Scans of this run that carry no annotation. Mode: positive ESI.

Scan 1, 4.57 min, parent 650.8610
70.069	8%
133.064	6%
136.079	7%
155.085	14%
173.132	25%
183.153	12%
201.127	43%
202.130	5%
213.091	13%
217.138	10%
230.118	100%
231.121	11%
245.133	10%
252.139	11%
300.197	26%
337.229	32%
338.233	7%
365.225	22%
366.227	5%
399.210	7%
594.334	12%
609.350	9%

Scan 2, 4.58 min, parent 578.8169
70.068	23%
104.055	20%
120.083	31%
133.035	31%
150.062	82%
169.136	48%
197.132	52%
199.111	64%
217.138	39%
227.107	100%
245.132	57%
249.131	34%
342.189	62%
358.219	33%
427.277	31%
441.256	40%
455.273	58%
472.300	30%
475.232	25%
486.280	34%
554.344	43%
555.341	25%

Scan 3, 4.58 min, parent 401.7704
70.068	17%
86.099	12%
110.074	58%
132.105	5%
138.069	7%
166.064	24%
178.137	24%
183.153	16%
211.148	10%
223.159	68%
224.162	7%
229.159	21%
233.144	7%
234.129	18%
251.155	100%
252.157	15%
261.139	8%
279.151	7%
287.176	7%
364.243	25%
365.242	7%
376.205	14%

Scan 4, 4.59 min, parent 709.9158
86.099	24%
101.074	18%
120.084	100%
129.105	59%
136.079	17%
169.138	15%
198.128	14%
216.138	45%
226.122	22%
245.190	34%
297.198	20%
315.209	40%
354.221	20%
369.257	21%
425.259	13%
428.295	39%
524.328	15%
574.375	20%
574.872	14%
624.417	14%
679.050	16%
679.394	17%

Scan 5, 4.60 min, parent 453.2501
70.068	12%
72.084	12%
120.083	100%
121.087	9%
141.105	6%
143.121	17%
166.089	44%
169.100	9%
171.116	12%
199.112	35%
201.127	6%
217.138	72%
218.141	11%
227.107	66%
228.110	9%
245.133	50%
246.136	9%
268.171	12%
298.180	7%
326.178	19%
374.178	9%
415.241	5%

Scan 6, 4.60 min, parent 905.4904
217.138	13%
227.107	31%
245.133	14%
265.160	7%
268.171	12%
326.177	36%
327.180	6%
387.246	6%
415.241	7%
471.232	15%
473.247	6%
491.259	100%
492.262	28%
570.301	16%
638.329	6%
641.340	6%
735.383	74%
736.386	34%
737.389	8%
740.409	15%
741.413	7%
905.490	49%

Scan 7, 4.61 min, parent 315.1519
72.084	16%
103.057	15%
120.084	100%
121.087	13%
212.094	6%
221.098	39%
228.106	7%
230.103	13%
235.098	7%
237.062	7%
239.077	6%
241.099	7%
242.085	10%
244.103	13%
250.103	8%
253.106	7%
255.070	7%
260.097	9%
277.116	8%
283.077	7%
286.122	8%
301.092	12%

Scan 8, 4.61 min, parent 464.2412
70.069	16%
72.084	43%
120.083	75%
143.121	100%
166.089	33%
171.117	24%
199.110	40%
217.138	56%
218.141	16%
227.107	84%
245.134	38%
267.103	14%
285.127	12%
287.142	12%
326.153	71%
326.651	22%
349.154	11%
366.170	20%
374.177	11%
379.188	21%
379.686	11%
382.181	11%

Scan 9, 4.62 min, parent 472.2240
72.084	4%
86.099	6%
120.083	22%
199.184	7%
222.106	4%
231.127	4%
262.128	7%
275.135	7%
284.140	6%
285.134	19%
317.144	10%
326.150	100%
326.651	35%
327.153	9%
340.148	16%
340.652	4%
349.152	12%
349.655	4%
398.690	17%
399.190	8%
425.193	5%
472.223	16%

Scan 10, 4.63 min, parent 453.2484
70.068	15%
72.084	11%
120.083	100%
121.087	9%
131.051	4%
141.105	6%
143.120	15%
166.089	37%
169.100	9%
171.115	11%
199.111	35%
201.126	4%
217.137	71%
218.141	11%
227.106	56%
228.109	7%
245.132	44%
246.135	7%
268.170	10%
298.179	5%
326.176	16%
374.177	7%

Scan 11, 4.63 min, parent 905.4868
217.137	15%
227.106	35%
245.132	16%
265.159	8%
268.170	13%
326.176	40%
327.179	8%
387.245	7%
415.240	6%
471.231	15%
473.246	6%
491.257	100%
492.260	28%
570.300	15%
638.328	6%
641.338	6%
735.380	65%
736.384	29%
737.386	7%
740.407	13%
741.410	6%
905.487	35%

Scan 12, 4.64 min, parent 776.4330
197.132	14%
230.117	23%
245.117	100%
246.120	13%
296.201	17%
298.179	6%
331.167	13%
342.187	13%
355.164	9%
395.272	9%
397.250	9%
455.272	16%
472.297	8%
583.331	34%
584.334	14%
608.354	6%
626.357	11%
707.417	13%
708.415	5%
725.425	20%
726.433	8%
776.441	6%

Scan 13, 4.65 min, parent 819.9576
136.078	5%
147.079	15%
185.168	3%
212.107	4%
213.163	6%
217.137	3%
227.106	4%
244.133	100%
245.135	16%
281.130	5%
299.139	6%
337.229	11%
365.224	10%
609.349	5%
655.350	4%
776.440	3%

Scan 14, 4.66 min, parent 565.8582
86.100	19%
101.073	9%
106.053	11%
166.065	19%
183.152	32%
211.148	49%
216.102	39%
217.085	36%
223.159	17%
234.118	23%
242.154	10%
251.155	100%
252.157	16%
308.201	12%
324.233	18%
336.221	14%
364.240	91%
365.244	19%
376.202	27%
421.285	19%
461.294	10%
546.385	9%

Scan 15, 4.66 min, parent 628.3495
133.034	11%
150.061	44%
171.152	36%
199.111	25%
199.147	16%
217.137	9%
227.106	45%
245.132	15%
249.131	24%
292.170	13%
326.176	14%
342.186	29%
358.218	10%
427.277	15%
455.272	41%
456.275	12%
472.299	19%
475.229	22%
486.278	12%
555.337	14%
583.332	100%
584.335	37%

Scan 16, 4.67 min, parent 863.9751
147.079	13%
201.127	9%
227.106	4%
244.133	100%
245.136	14%
281.129	4%
299.139	4%
300.196	13%
337.228	6%
365.224	8%
463.262	4%
609.348	5%
655.350	6%
776.440	4%

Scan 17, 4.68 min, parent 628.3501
133.034	12%
150.061	45%
171.152	37%
199.111	25%
199.148	15%
217.137	12%
227.106	47%
245.132	19%
249.131	23%
292.170	14%
326.176	14%
342.187	34%
358.218	12%
427.277	18%
455.272	46%
456.276	14%
472.299	22%
475.229	17%
486.278	13%
555.338	16%
583.332	100%
584.335	38%

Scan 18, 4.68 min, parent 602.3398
86.099	26%
101.074	20%
120.083	100%
121.087	10%
132.104	9%
191.121	8%
233.169	16%
245.190	33%
272.140	17%
293.167	29%
307.164	17%
307.669	8%
339.208	8%
371.195	55%
371.696	22%
372.196	7%
403.182	53%
404.185	11%
406.715	34%
407.215	17%
585.326	26%
586.328	7%

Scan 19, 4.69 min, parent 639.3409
70.068	13%
72.084	6%
120.083	6%
150.061	19%
171.152	39%
199.112	9%
199.147	15%
217.137	11%
227.106	15%
245.132	9%
249.130	9%
342.187	11%
455.272	12%
475.232	7%
491.746	24%
492.246	11%
540.272	100%
540.773	62%
541.274	22%
541.775	6%
583.332	28%
584.335	10%

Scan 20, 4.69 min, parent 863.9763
147.079	14%
173.131	3%
201.127	9%
227.106	5%
244.133	100%
245.135	14%
281.128	4%
299.140	4%
300.197	14%
337.229	7%
365.224	8%
463.263	3%
609.349	5%
655.349	5%
776.442	4%

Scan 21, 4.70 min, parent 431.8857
70.069	28%
72.084	53%
120.082	23%
171.151	89%
297.145	68%
311.150	19%
318.116	20%
320.149	31%
345.676	22%
352.664	18%
361.668	100%
362.172	28%
368.678	24%
369.176	20%
375.668	24%
401.190	20%
401.685	27%
410.194	73%
410.697	47%
424.194	86%
424.697	43%
425.195	19%

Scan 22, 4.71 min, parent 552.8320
86.099	20%
136.078	88%
137.081	9%
175.122	5%
193.100	100%
194.104	13%
214.159	7%
215.143	12%
221.096	32%
240.102	9%
243.138	11%
253.170	8%
258.112	16%
271.181	13%
288.208	23%
334.182	8%
353.188	6%
371.198	17%
401.294	23%
514.379	21%
515.381	6%
529.354	10%

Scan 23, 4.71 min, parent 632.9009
70.068	19%
86.099	44%
171.153	17%
183.152	41%
211.148	33%
227.106	27%
231.174	61%
376.222	26%
398.752	40%
399.253	18%
404.733	30%
412.748	29%
413.248	17%
447.278	32%
455.271	18%
461.276	100%
461.777	58%
503.821	28%
517.818	36%
518.321	22%
583.331	31%
584.335	25%

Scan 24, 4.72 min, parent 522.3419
86.099	14%
110.074	15%
129.105	8%
130.052	52%
136.078	12%
147.079	66%
166.064	19%
183.152	35%
211.147	43%
223.159	21%
234.128	18%
251.154	100%
252.157	15%
260.164	20%
261.138	7%
308.202	10%
324.234	15%
364.240	68%
365.243	16%
376.204	27%
421.287	12%
461.293	9%

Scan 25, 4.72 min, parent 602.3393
84.047	15%
86.100	38%
101.074	23%
120.084	100%
129.103	17%
136.079	22%
183.154	16%
202.094	18%
217.139	15%
227.105	17%
233.171	16%
245.190	37%
251.126	15%
272.142	15%
293.168	27%
371.194	37%
371.695	23%
375.188	16%
403.179	52%
406.712	31%
407.215	17%
585.324	25%

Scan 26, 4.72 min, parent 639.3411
70.069	16%
86.099	14%
120.083	14%
129.103	21%
150.061	19%
171.152	46%
199.108	23%
199.146	14%
200.142	29%
216.138	13%
217.136	18%
227.105	37%
245.132	17%
284.176	14%
342.187	20%
455.273	18%
491.745	31%
540.273	100%
540.774	58%
541.268	19%
583.330	39%
584.336	20%

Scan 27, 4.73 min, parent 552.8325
86.099	25%
136.078	97%
137.082	9%
175.122	6%
193.100	100%
194.104	13%
214.159	8%
215.143	12%
221.096	30%
240.102	10%
243.138	12%
253.170	9%
258.112	20%
271.181	15%
288.207	23%
334.182	7%
353.187	6%
371.198	18%
401.293	22%
514.379	20%
515.382	6%
529.353	10%

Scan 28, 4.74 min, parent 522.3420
70.068	9%
86.099	18%
110.073	16%
129.105	14%
130.052	58%
136.078	24%
147.079	73%
166.064	22%
183.153	37%
211.148	41%
223.159	24%
234.128	21%
251.154	100%
252.157	16%
260.164	20%
261.137	9%
308.201	10%
324.234	13%
364.240	70%
365.242	15%
376.203	27%
421.286	11%

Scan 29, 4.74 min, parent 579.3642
70.068	8%
86.099	19%
110.074	28%
129.105	26%
130.052	44%
136.079	14%
147.079	71%
157.136	12%
183.152	19%
211.148	21%
223.159	10%
226.123	10%
251.155	15%
260.165	30%
347.188	21%
365.199	100%
366.201	20%
393.243	19%
450.289	10%
478.284	56%
479.288	16%
575.338	12%

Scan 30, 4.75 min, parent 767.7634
70.068	3%
136.077	6%
173.131	15%
201.126	32%
202.130	3%
217.136	8%
226.122	8%
229.158	47%
230.162	8%
245.133	4%
300.196	23%
301.199	4%
326.212	100%
327.216	21%
328.217	3%
340.166	14%
453.252	6%
463.262	3%
473.282	18%
474.287	4%

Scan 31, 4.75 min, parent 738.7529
70.068	4%
86.099	5%
120.083	4%
126.059	3%
136.079	17%
183.152	4%
185.167	13%
211.147	7%
213.163	14%
217.137	10%
226.123	9%
229.159	56%
230.162	7%
245.131	7%
261.128	4%
326.212	100%
327.215	17%
340.166	16%
376.230	5%
408.197	4%
441.313	5%
453.254	5%

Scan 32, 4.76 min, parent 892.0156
136.079	53%
169.137	19%
181.101	35%
183.153	14%
197.132	17%
211.148	15%
258.113	12%
264.139	9%
275.108	15%
292.134	86%
293.138	13%
310.219	9%
342.245	37%
421.180	61%
422.182	14%
617.302	13%
681.430	31%
681.931	24%
682.432	11%
730.389	18%
745.952	10%
892.016	100%

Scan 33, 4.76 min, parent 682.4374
86.099	49%
183.153	46%
185.169	100%
211.149	42%
213.164	50%
231.175	81%
404.735	41%
405.235	21%
441.313	25%
447.278	15%
448.286	21%
461.277	32%
461.778	18%
462.283	29%
462.786	15%
510.812	80%
511.313	49%
511.815	14%
553.357	19%
567.355	42%
567.855	30%
623.898	15%

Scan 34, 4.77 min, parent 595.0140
70.069	17%
86.099	15%
132.105	15%
136.078	100%
137.081	11%
155.085	7%
169.137	30%
181.101	54%
182.104	6%
183.153	22%
197.132	16%
211.148	7%
230.118	6%
258.113	11%
264.139	9%
275.107	15%
292.134	53%
293.137	11%
342.246	7%
410.259	7%
421.179	24%
510.813	6%

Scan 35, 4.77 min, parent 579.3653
70.068	25%
86.100	43%
110.074	40%
115.089	21%
129.105	100%
130.053	22%
136.078	64%
147.080	36%
157.136	55%
169.137	19%
183.152	19%
198.128	18%
211.147	17%
226.123	45%
226.159	21%
233.133	27%
256.148	21%
284.144	25%
365.199	51%
389.190	24%
478.286	23%
550.343	19%

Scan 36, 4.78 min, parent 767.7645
70.068	5%
136.078	10%
173.133	15%
195.116	5%
201.128	32%
217.138	9%
226.124	7%
229.159	49%
230.162	7%
245.132	9%
261.127	5%
263.143	5%
300.196	28%
326.213	100%
327.217	22%
340.168	17%
453.248	6%
473.284	15%
474.287	6%
712.417	6%
712.915	5%
760.442	5%

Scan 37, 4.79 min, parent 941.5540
136.079	42%
169.137	12%
181.101	26%
197.133	13%
211.149	13%
231.175	14%
275.108	11%
292.135	66%
293.138	10%
421.180	52%
422.184	12%
441.316	22%
615.883	12%
617.305	12%
730.391	18%
730.967	20%
731.468	16%
825.968	18%
826.470	18%
882.512	15%
883.013	15%
941.554	100%

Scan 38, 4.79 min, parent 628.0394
70.069	10%
86.100	29%
118.089	8%
136.079	100%
137.082	9%
169.138	28%
181.101	56%
183.153	14%
197.133	21%
211.149	8%
231.175	35%
258.114	12%
264.139	10%
275.109	18%
292.135	74%
293.139	12%
310.219	7%
404.154	6%
421.180	36%
422.185	8%
510.813	9%
617.305	9%

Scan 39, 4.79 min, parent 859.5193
169.138	66%
197.133	50%
211.149	31%
230.119	68%
231.175	41%
240.103	33%
258.114	83%
310.220	29%
338.142	25%
437.213	36%
441.316	38%
454.240	29%
567.325	26%
615.884	38%
616.386	31%
730.966	48%
731.469	44%
731.970	26%
850.513	41%
851.015	44%
851.517	28%
859.519	100%

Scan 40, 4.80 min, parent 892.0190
136.079	75%
169.139	23%
181.101	39%
183.154	21%
197.133	22%
211.149	18%
258.114	16%
264.141	12%
275.108	18%
280.171	11%
292.135	100%
293.141	18%
310.218	14%
342.246	36%
421.180	62%
422.184	14%
518.238	10%
617.308	12%
681.429	32%
681.933	24%
730.390	16%
892.019	69%

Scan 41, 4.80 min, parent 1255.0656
136.079	6%
292.136	16%
421.181	18%
441.317	9%
617.305	5%
730.392	8%
730.967	10%
731.469	8%
795.489	4%
825.969	10%
826.471	9%
826.972	5%
882.513	10%
883.014	10%
883.516	5%
941.053	96%
941.554	100%
942.056	56%
942.557	23%
943.058	8%
1151.713	8%
1152.716	5%

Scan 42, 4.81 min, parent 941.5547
136.079	49%
169.137	14%
181.101	30%
197.133	14%
211.149	15%
231.175	15%
275.109	13%
292.136	74%
293.139	12%
421.181	56%
422.184	13%
441.317	24%
615.884	13%
617.306	13%
730.392	19%
730.968	20%
731.469	17%
825.969	19%
826.471	19%
882.513	15%
883.014	16%
941.555	100%

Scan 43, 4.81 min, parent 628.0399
70.069	11%
86.100	30%
118.090	8%
136.079	100%
137.082	10%
169.138	27%
181.102	55%
182.105	6%
183.153	13%
197.133	21%
211.149	8%
231.176	33%
258.114	12%
264.140	10%
275.109	17%
292.136	73%
293.139	13%
310.219	7%
421.181	36%
422.185	9%
510.814	9%
617.305	8%

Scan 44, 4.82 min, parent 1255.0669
136.079	6%
292.136	16%
421.181	18%
441.317	9%
617.305	5%
730.392	9%
730.968	10%
731.468	8%
795.490	5%
825.970	10%
826.471	9%
826.973	4%
882.512	10%
883.014	9%
883.516	5%
941.053	98%
941.555	100%
942.056	57%
942.557	24%
943.060	8%
1151.715	8%
1152.717	6%

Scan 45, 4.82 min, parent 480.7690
70.068	5%
86.100	8%
91.058	7%
119.053	9%
136.079	100%
137.080	11%
147.048	8%
155.086	6%
169.139	11%
181.101	29%
227.109	5%
275.110	8%
292.136	22%
293.138	5%
338.142	6%
409.216	4%
421.180	11%
424.205	5%
445.242	5%
457.742	14%
458.242	7%
466.256	6%

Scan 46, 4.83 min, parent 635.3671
86.099	7%
119.052	4%
136.079	100%
137.082	8%
147.048	7%
169.137	19%
181.102	40%
182.105	4%
183.153	6%
197.134	8%
202.090	4%
211.148	4%
230.118	6%
231.176	9%
258.082	4%
258.115	5%
264.140	7%
275.109	11%
292.135	28%
293.137	5%
421.183	10%
587.352	4%

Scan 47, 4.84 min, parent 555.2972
120.084	100%
121.087	11%
136.079	13%
141.105	5%
169.102	8%
199.113	13%
217.138	24%
219.154	28%
220.157	5%
223.112	23%
227.107	35%
228.111	5%
245.133	24%
247.149	18%
249.164	6%
298.180	5%
316.174	7%
318.188	7%
326.178	17%
334.181	8%
374.179	7%
471.232	10%

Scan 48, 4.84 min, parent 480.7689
84.048	5%
86.100	7%
91.058	7%
119.054	8%
136.079	100%
137.082	14%
147.047	8%
167.086	6%
169.138	8%
181.102	32%
258.109	5%
275.107	9%
292.136	27%
293.139	6%
331.662	5%
338.141	5%
409.216	5%
421.177	12%
457.742	11%
458.244	6%
466.252	6%
466.751	5%

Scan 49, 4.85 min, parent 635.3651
70.069	4%
86.100	11%
119.051	5%
136.079	100%
137.083	9%
147.047	8%
169.138	16%
181.100	38%
182.105	4%
183.153	5%
197.132	10%
202.090	4%
230.118	4%
231.175	9%
258.082	4%
258.115	7%
264.141	6%
275.109	9%
292.135	32%
293.138	5%
421.180	10%
587.350	4%

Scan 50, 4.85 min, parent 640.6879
119.053	5%
129.104	3%
136.079	100%
137.081	10%
147.048	8%
169.138	7%
181.101	36%
197.133	5%
202.091	5%
230.118	4%
231.176	4%
258.082	4%
258.113	5%
264.140	4%
275.110	6%
292.135	19%
293.139	4%
421.183	4%
525.930	3%
595.334	5%
620.851	3%

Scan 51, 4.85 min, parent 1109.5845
120.083	13%
217.138	17%
227.106	24%
245.131	17%
247.150	13%
326.178	53%
471.234	25%
473.247	12%
548.281	100%
549.285	27%
562.313	13%
570.302	33%
717.374	13%
788.409	12%
792.405	90%
793.410	37%
863.445	23%
864.446	14%
887.479	27%
888.487	14%
941.551	13%
1109.582	79%

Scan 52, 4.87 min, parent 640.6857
70.068	4%
86.099	8%
101.074	3%
119.052	5%
129.104	4%
136.078	100%
137.081	13%
147.047	6%
169.137	12%
181.101	31%
197.133	5%
230.119	5%
231.175	3%
258.079	4%
264.139	6%
275.105	8%
292.134	18%
293.135	5%
421.179	4%
578.316	3%
620.856	4%
621.361	4%

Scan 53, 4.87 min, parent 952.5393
136.079	4%
181.100	2%
183.152	2%
197.131	2%
211.148	2%
227.108	3%
230.120	2%
292.137	4%
296.204	1%
331.167	2%
421.182	3%
475.231	1%
491.256	1%
545.762	3%
546.256	2%
583.332	3%
741.942	1%
742.455	2%
902.506	3%
903.011	2%
910.468	3%
952.540	100%

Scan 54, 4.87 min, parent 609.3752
119.084	51%
120.082	21%
136.078	92%
150.060	25%
155.085	17%
169.137	52%
171.115	23%
186.092	14%
195.079	28%
197.132	40%
199.111	17%
202.123	16%
213.091	15%
230.117	100%
296.200	17%
331.166	21%
334.183	19%
514.380	14%
548.253	15%
558.797	13%
607.324	24%
607.825	22%

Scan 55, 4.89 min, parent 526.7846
70.068	8%
72.084	7%
120.083	100%
121.087	9%
141.105	9%
166.089	35%
169.100	18%
199.111	23%
217.137	46%
218.140	8%
219.153	40%
227.107	51%
245.133	39%
246.136	7%
247.148	29%
265.159	8%
316.171	12%
318.186	13%
326.177	14%
374.178	11%
415.241	9%
471.232	16%

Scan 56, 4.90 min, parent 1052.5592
217.137	11%
227.106	23%
245.133	12%
316.171	8%
318.186	9%
326.177	30%
415.241	9%
471.232	16%
491.258	100%
492.261	27%
534.316	10%
562.311	17%
570.301	19%
735.382	96%
736.385	43%
737.388	11%
788.409	10%
806.420	28%
807.423	14%
887.478	19%
888.481	10%
1052.559	84%

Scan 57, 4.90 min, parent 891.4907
197.132	17%
199.111	17%
227.107	57%
230.118	39%
249.131	16%
296.202	37%
326.177	42%
331.167	33%
395.271	26%
455.274	23%
475.230	85%
476.233	20%
496.322	16%
583.333	82%
584.335	28%
608.350	17%
626.360	39%
707.419	42%
708.418	20%
725.430	100%
726.432	42%
809.430	16%

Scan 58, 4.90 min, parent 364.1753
72.083	3%
103.056	20%
120.083	100%
121.086	7%
221.097	7%
222.106	5%
262.128	6%
275.133	4%
285.132	8%
317.145	6%
326.150	39%
326.651	12%
340.151	5%
349.155	5%

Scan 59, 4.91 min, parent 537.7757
86.099	14%
120.083	100%
121.087	8%
166.089	12%
199.184	5%
217.138	5%
219.153	30%
220.156	5%
227.106	7%
233.169	48%
234.172	9%
245.132	4%
247.147	10%
261.165	24%
262.168	4%
279.175	14%
326.152	3%
399.686	9%
400.187	5%
472.224	4%
513.238	5%
536.257	5%

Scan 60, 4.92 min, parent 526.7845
70.069	8%
72.084	7%
120.083	100%
121.087	9%
141.105	9%
166.089	32%
169.100	18%
199.111	24%
217.138	44%
218.140	7%
219.153	39%
227.107	47%
245.133	35%
246.136	6%
247.148	27%
265.159	7%
316.170	10%
318.186	11%
326.176	11%
374.177	10%
415.242	7%
471.231	12%

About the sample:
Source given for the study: food metagenome
Acquired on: maXis
Method: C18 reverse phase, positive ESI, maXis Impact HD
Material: food
Extract: ethanol-water
Dataset: GFOP - Food - Plate1-26;28
